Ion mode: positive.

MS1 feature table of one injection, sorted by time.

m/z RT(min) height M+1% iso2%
441.282 16.02 4.4e1 - -
690.636 16.02 3.8e1 - -
413.252 16.02 3.5e1 - -
542.537 16.02 2.8e1 - -
583.555 16.02 2.5e1 - -
662.604 16.02 5.4e1 - -
496.451 16.02 3.5e1 - -
666.621 16.02 3.5e1 - -
407.262 16.02 3.3e1 - -
639.600 16.02 3.1e1 - -
654.534 16.02 2.1e1 - -
544.445 16.02 2.0e1 - -
598.603 16.02 1.9e1 - -
902.484 16.03 4.3e1 - -
676.631 16.03 4.1e1 - -
498.466 16.03 3.8e1 - -
539.502 16.03 3.8e1 - -
663.623 16.03 2.7e1 - -
612.593 16.03 2.5e1 - -
222.142 16.04 7.8e1 - -
534.470 16.04 4.3e1 - -
512.476 16.04 3.9e1 - -
651.615 16.04 3.7e1 - -
275.265 16.04 3.6e1 - -
546.467 16.04 3.5e1 - -
200.162 16.04 2.8e1 - -
532.454 16.04 2.6e1 - -
525.491 16.04 2.6e1 - -
648.592 16.05 6.4e1 55 -
636.593 16.05 6.3e1 - -
660.597 16.05 4.5e1 - -
647.602 16.05 2.9e1 - -
182.193 16.05 2.2e1 - -
732.676 16.05 1.8e1 - -
719.671 16.05 1.4e1 - -
602.522 16.06 5.6e1 - -
664.610 16.06 5.0e1 - -
524.476 16.06 4.7e1 - -
574.497 16.06 4.6e1 - -
522.465 16.06 4.2e1 - -
471.301 16.06 3.0e1 - -
597.593 16.06 2.4e1 - -
684.582 16.06 2.3e1 - -
712.621 16.06 2.1e1 - -
608.562 16.07 8.0e1 - -
537.480 16.07 3.5e1 - -
661.604 16.07 3.4e1 - -
520.446 16.07 3.2e1 - -
507.436 16.07 1.8e1 - -
536.476 16.08 6.0e1 - -
596.563 16.08 5.5e1 - -
593.539 16.08 4.8e1 - -
670.567 16.08 3.6e1 - -
665.633 16.08 2.7e1 - -
744.671 16.08 1.9e1 - -
646.580 16.08 6.0e1 - -
680.648 16.08 3.5e1 - -
525.480 16.08 2.8e1 - -
186.976 16.08 2.5e1 - -
685.586 16.08 1.8e1 - -
554.523 16.09 6.8e1 47 -
616.536 16.09 6.3e1 - -
548.475 16.09 5.1e1 - -
621.573 16.09 4.3e1 - -
591.524 16.09 4.0e1 - -
577.511 16.09 3.5e1 - -
704.649 16.09 3.1e1 - -
645.570 16.09 2.9e1 - -
112.522 16.09 2.1e1 - -
667.642 16.09 2.1e1 - -
583.372 16.09 2.0e1 - -
470.434 16.09 2.0e1 - -
628.365 16.09 2.0e1 - -
671.590 16.09 1.8e1 - -
674.608 16.10 4.3e1 - -
146.982 16.10 3.5e1 - -
728.646 16.10 2.4e1 - -
112.519 16.10 2.1e1 - -
582.551 16.11 7.0e1 - -
143.964 16.11 5.4e1 - -
607.550 16.11 4.2e1 - -
595.549 16.11 3.6e1 - -
643.563 16.11 2.2e1 - -
622.581 16.12 7.4e1 - -
524.485 16.12 5.4e1 - -
628.539 16.12 3.7e1 - -
229.138 16.12 2.2e1 - -
588.505 16.13 6.9e1 - -
631.550 16.13 2.7e1 - -
653.633 16.13 2.6e1 - -
558.451 16.13 2.2e1 - -
226.950 16.13 2.2e1 - -
673.606 16.13 2.1e1 - -
740.656 16.13 1.9e1 - -
513.478 16.13 1.4e1 - -
596.573 16.14 6.3e1 - -
662.610 16.14 6.0e1 - -
660.603 16.14 4.3e1 69 -
534.475 16.14 4.2e1 - -
560.483 16.14 4.2e1 - -
182.963 16.14 3.5e1 - -
715.630 16.14 1.6e1 - -
610.585 16.15 6.5e1 - -
568.538 16.15 6.4e1 - -
554.525 16.15 6.1e1 - -
602.529 16.15 5.5e1 - -
496.455 16.15 3.7e1 36 -
663.603 16.15 3.1e1 - -
546.473 16.15 3.1e1 - -
539.507 16.15 3.0e1 - -
515.316 16.15 2.5e1 - -
633.362 16.15 2.0e1 - -
756.492 16.15 1.5e1 - -
533.454 16.15 1.4e1 - -
620.564 16.16 7.5e1 - -
634.591 16.16 6.7e1 - -
658.578 16.16 4.8e1 - -
581.546 16.16 4.7e1 - -
579.522 16.16 4.4e1 - -
512.482 16.16 4.3e1 - -
692.634 16.16 3.5e1 - -
623.594 16.16 3.3e1 - -
589.499 16.16 3.1e1 - -
718.665 16.16 2.8e1 - -
605.542 16.17 3.8e1 - -
535.473 16.17 2.4e1 - -
223.982 16.17 2.3e1 - -
102.133 16.17 1.7e1 - -
648.597 16.18 6.3e1 - -
268.225 16.18 5.0e1 - -
553.511 16.18 4.7e1 - -
565.502 16.18 3.9e1 - -
506.432 16.18 2.3e1 - -
585.362 16.18 2.2e1 - -
545.442 16.18 2.0e1 - -
284.178 16.18 1.8e1 - -
584.838 16.18 1.7e1 - -
600.376 16.19 7.2e1 - -
250.173 16.19 5.4e1 - -
526.496 16.19 5.3e1 - -
184.984 16.19 4.9e1 - -
638.609 16.19 4.6e1 - -
358.292 16.19 3.9e1 - -
629.534 16.19 2.8e1 - -
301.276 16.19 2.6e1 - -
419.287 16.19 1.9e1 - -
664.627 16.19 5.9e1 - -
652.609 16.19 4.4e1 - -
563.493 16.19 3.5e1 - -
670.578 16.19 2.9e1 - -
141.965 16.19 2.9e1 - -
570.548 16.19 2.3e1 - -
182.191 16.19 2.1e1 - -
315.172 16.19 1.8e1 - -
578.532 16.20 8.0e1 - -
658.588 16.20 3.9e1 - -
508.454 16.20 3.3e1 - -
102.095 16.20 1.7e1 - -
632.560 16.21 6.3e1 - -
601.385 16.21 3.5e1 - -
649.612 16.21 3.1e1 - -
555.540 16.21 2.8e1 - -
735.414 16.21 2.3e1 - -
689.630 16.21 1.7e1 - -
145.955 16.21 1.5e1 - -
609.569 16.22 4.0e1 - -
562.333 16.22 3.5e1 - -
273.160 16.22 3.3e1 - -
704.651 16.22 3.1e1 - -
689.615 16.22 1.9e1 - -
685.578 16.22 1.6e1 - -
522.472 16.23 4.2e1 - -
413.243 16.23 3.6e1 - -
498.472 16.23 2.7e1 - -
186.978 16.23 2.6e1 - -
679.634 16.23 2.3e1 - -
521.434 16.23 2.2e1 - -
562.818 16.23 1.8e1 - -
626.623 16.23 1.7e1 - -
136.027 16.23 1.4e1 - -
581.536 16.24 4.7e1 - -
524.477 16.24 4.6e1 - -
574.494 16.24 4.6e1 - -
633.562 16.24 4.1e1 - -
595.555 16.24 4.1e1 - -
686.597 16.24 3.6e1 56 -
647.577 16.24 2.9e1 - -
639.614 16.24 2.8e1 - -
547.462 16.24 2.5e1 - -
223.989 16.24 1.6e1 - -
650.618 16.24 6.0e1 - -
536.483 16.24 5.5e1 - -
139.989 16.24 4.7e1 - -
534.464 16.24 3.4e1 - -
587.489 16.24 2.8e1 - -
111.525 16.24 2.7e1 - -
564.511 16.25 7.3e1 - -
538.495 16.25 6.7e1 - -
656.569 16.25 3.2e1 - -
511.475 16.25 2.2e1 - -
629.517 16.25 2.2e1 - -
468.432 16.25 1.5e1 - -
633.112 16.26 7.5e1 - -
646.576 16.26 5.8e1 - -
616.524 16.26 5.3e1 - -
621.571 16.26 5.1e1 - -
526.505 16.26 4.5e1 - -
518.304 16.26 4.5e1 - -
441.283 16.26 4.1e1 - -
510.461 16.26 3.7e1 - -
631.564 16.26 3.0e1 - -
1013.612 16.26 2.0e1 - -
567.536 16.27 4.1e1 - -
265.950 16.27 2.4e1 - -
652.628 16.28 3.9e1 - -
663.621 16.28 3.4e1 - -
583.559 16.28 3.3e1 - -
532.452 16.28 2.7e1 - -
612.512 16.28 2.4e1 - -
599.494 16.28 2.4e1 - -
484.460 16.28 2.3e1 - -
604.547 16.29 6.7e1 - -
576.503 16.29 5.9e1 - -
609.553 16.29 4.9e1 - -
546.477 16.29 3.1e1 - -
528.511 16.29 2.7e1 - -
613.504 16.29 2.6e1 - -
558.459 16.29 2.3e1 - -
103.960 16.29 1.9e1 - -
594.545 16.30 8.1e1 - -
632.572 16.30 6.0e1 - -
565.513 16.30 4.4e1 - -
522.456 16.30 4.2e1 - -
539.494 16.30 3.2e1 - -
542.531 16.30 2.2e1 - -
494.324 16.30 1.4e1 - -
540.508 16.30 5.2e1 - -
579.524 16.30 5.1e1 - -
588.507 16.30 5.0e1 - -
102.130 16.30 1.9e1 - -
141.002 16.30 1.7e1 - -
406.319 16.30 1.5e1 - -
136.025 16.30 1.5e1 - -
562.495 16.31 6.5e1 50 -
716.643 16.31 2.5e1 - -
555.515 16.31 2.1e1 - -
629.539 16.31 2.0e1 - -
527.504 16.31 1.8e1 - -
217.100 16.31 1.7e1 - -
591.529 16.32 4.2e1 - -
399.274 16.32 2.2e1 - -
182.960 16.32 1.8e1 - -
566.521 16.33 7.7e1 55 -
632.560 16.33 6.5e1 - -
602.525 16.33 6.1e1 - -
605.542 16.33 4.2e1 - -
925.579 16.33 4.0e1 - -
546.464 16.33 3.3e1 - -
631.546 16.33 3.1e1 - -
623.588 16.33 2.9e1 - -
474.288 16.33 2.9e1 - -
704.661 16.33 2.9e1 - -
687.590 16.33 2.4e1 - -
539.503 16.33 2.2e1 - -
625.499 16.33 2.0e1 - -
821.474 16.33 1.5e1 - -
610.583 16.34 5.3e1 - -
112.023 16.34 5.1e1 - -
678.643 16.34 4.2e1 - -
560.475 16.34 3.4e1 - -
640.534 16.34 3.0e1 - -
701.619 16.34 2.2e1 - -
956.509 16.34 2.2e1 - -
559.458 16.34 1.7e1 - -
709.679 16.34 1.5e1 - -
618.551 16.35 6.4e1 - -
554.524 16.35 6.1e1 - -
609.579 16.35 4.6e1 - -
645.570 16.35 3.2e1 - -
229.135 16.35 3.1e1 - -
544.448 16.35 1.9e1 - -
144.985 16.35 7.1e1 - -
658.566 16.35 5.1e1 - -
614.519 16.35 4.6e1 - -
273.158 16.35 3.6e1 - -
129.989 16.35 2.1e1 - -
541.522 16.35 2.1e1 - -
186.980 16.35 1.8e1 - -
932.478 16.35 1.7e1 - -
620.567 16.36 7.0e1 - -
103.958 16.36 2.6e1 - -
641.522 16.36 2.2e1 - -
525.482 16.36 2.2e1 - -
671.579 16.36 1.5e1 - -
622.591 16.37 6.4e1 - -
881.555 16.37 6.2e1 - -
576.508 16.37 5.8e1 - -
551.495 16.37 4.3e1 - -
633.577 16.37 3.6e1 - -
601.502 16.37 2.6e1 - -
103.963 16.37 2.0e1 - -
504.417 16.37 1.7e1 - -
521.439 16.37 1.5e1 - -
608.566 16.38 7.2e1 - -
554.535 16.38 5.6e1 - -
595.549 16.38 4.8e1 - -
676.611 16.38 4.6e1 - -
548.483 16.38 4.5e1 - -
522.470 16.38 3.7e1 52 -
139.993 16.38 3.1e1 - -
537.471 16.38 2.9e1 - -
638.170 16.39 5.3e1 - -
581.544 16.39 5.3e1 - -
607.547 16.39 4.8e1 - -
639.158 16.39 4.5e1 - -
512.484 16.39 3.5e1 - -
837.520 16.40 7.6e1 39 -
564.514 16.40 6.9e1 - -
538.489 16.40 5.9e1 - -
625.159 16.40 5.0e1 - -
651.610 16.40 2.8e1 - -
494.444 16.40 2.4e1 - -
102.131 16.40 2.2e1 - -
584.572 16.40 2.1e1 - -
648.596 16.41 5.4e1 - -
616.098 16.41 5.2e1 45 -
664.611 16.41 4.9e1 - -
649.587 16.41 4.2e1 - -
614.140 16.41 3.5e1 - -
569.548 16.41 3.1e1 - -
665.628 16.41 2.3e1 - -
359.232 16.41 1.4e1 - -
638.173 16.41 6.2e1 - -
626.156 16.41 4.6e1 - -
579.522 16.41 4.2e1 - -
520.449 16.41 2.9e1 - -
615.109 16.42 6.7e1 - -
602.514 16.42 4.9e1 - -
534.465 16.42 3.9e1 - -
441.281 16.42 3.8e1 - -
273.153 16.42 3.8e1 - -
621.561 16.42 3.7e1 - -
553.517 16.42 3.3e1 - -
556.549 16.42 3.2e1 - -
659.566 16.42 2.3e1 - -
726.643 16.42 1.7e1 - -
624.157 16.43 8.2e1 - -
793.497 16.43 7.9e1 - -
603.520 16.43 4.3e1 - -
690.633 16.43 4.2e1 - -
146.984 16.43 2.9e1 - -
679.630 16.43 2.2e1 - -
578.523 16.44 8.1e1 - -
592.543 16.44 7.7e1 - -
622.583 16.44 7.0e1 - -
646.578 16.44 5.5e1 - -
512.489 16.44 2.9e1 - -
689.624 16.44 2.1e1 - -
545.430 16.44 2.0e1 - -
136.025 16.44 2.0e1 - -
648.586 16.45 6.3e1 - -
626.148 16.45 3.7e1 - -
510.472 16.45 3.7e1 - -
597.563 16.45 3.2e1 - -
143.960 16.45 3.0e1 - -
629.529 16.45 2.8e1 - -
611.585 16.45 2.4e1 - -
100.513 16.45 1.9e1 - -
526.499 16.46 4.0e1 - -
637.610 16.46 2.7e1 - -
599.477 16.46 2.4e1 - -
518.442 16.46 2.0e1 - -
749.482 16.46 7.8e1 - -
636.595 16.46 6.6e1 - -
582.549 16.46 6.5e1 - -
605.533 16.46 4.7e1 - -
676.618 16.46 3.8e1 - -
666.639 16.46 2.9e1 - -
129.994 16.46 2.5e1 - -
584.560 16.46 2.3e1 - -
544.453 16.46 1.9e1 - -
650.609 16.47 5.6e1 - -
548.477 16.47 4.8e1 - -
595.547 16.47 4.7e1 - -
413.248 16.47 4.0e1 - -
611.452 16.47 2.0e1 - -
548.470 16.48 4.7e1 - -
684.584 16.48 2.8e1 - -
645.567 16.48 2.4e1 - -
139.993 16.48 1.9e1 - -
103.960 16.48 1.8e1 - -
383.250 16.48 1.6e1 - -
646.583 16.49 5.3e1 - -
603.506 16.49 3.6e1 - -
619.558 16.49 3.5e1 - -
522.477 16.49 3.5e1 - -
615.507 16.49 2.9e1 - -
546.474 16.49 2.7e1 - -
677.626 16.49 2.7e1 - -
496.449 16.49 2.2e1 - -
